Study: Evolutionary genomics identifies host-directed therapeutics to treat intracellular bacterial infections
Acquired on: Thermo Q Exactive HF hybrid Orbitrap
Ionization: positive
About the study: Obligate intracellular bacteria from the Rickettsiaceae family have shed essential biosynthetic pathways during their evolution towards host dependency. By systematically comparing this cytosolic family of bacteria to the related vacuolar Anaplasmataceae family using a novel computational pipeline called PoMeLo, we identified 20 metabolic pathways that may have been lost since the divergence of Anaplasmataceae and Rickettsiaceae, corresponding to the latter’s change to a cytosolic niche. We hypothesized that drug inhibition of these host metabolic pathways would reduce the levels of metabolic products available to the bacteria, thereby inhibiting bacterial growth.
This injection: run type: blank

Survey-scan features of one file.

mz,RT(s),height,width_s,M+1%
309.1307,357,1.2e5,11,-
432.2957,357,1.2e5,6,-
654.6500,357,1.1e5,3,-
302.1406,357,9.8e4,4,-
223.2168,357,9.4e4,3,-
374.3625,357,8.7e4,4,-
585.4744,357,8.0e4,4,-
516.3319,357,7.0e4,3,-
457.3501,357,7.0e4,13,-
533.4562,357,3.3e5,5,35
413.2663,357,2.9e5,13,-
335.1251,357,1.9e5,11,-
483.4084,357,1.3e5,37,-
378.2997,357,1.1e5,5,-
702.5361,357,1.0e5,4,-
478.4462,357,9.5e4,4,-
537.3043,357,9.4e4,4,-
241.2217,357,8.8e4,9,-
727.5044,357,8.3e4,4,-
237.1698,357,7.6e4,7,-
545.4568,357,7.6e4,4,-
234.0971,357,7.3e4,7,-
570.5843,357,7.2e4,3,-
575.4909,357,4.3e5,5,-
490.4231,357,2.0e5,4,-
579.4808,357,1.5e5,4,-
586.4521,357,1.1e5,3,-
226.2168,357,1.1e5,37,-
290.2687,357,1.1e5,38,-
298.2738,357,8.6e4,7,-
356.2903,357,8.5e4,4,-
226.1801,357,8.1e4,7,-
481.2836,357,7.5e4,37,-
496.4206,358,2.9e5,39,-
226.9514,358,1.8e5,38,-
563.4665,358,1.6e5,2,-
283.2826,358,1.5e5,4,-
328.0112,358,1.2e5,6,-
684.2023,358,1.2e5,5,-
380.3370,358,1.2e5,37,-
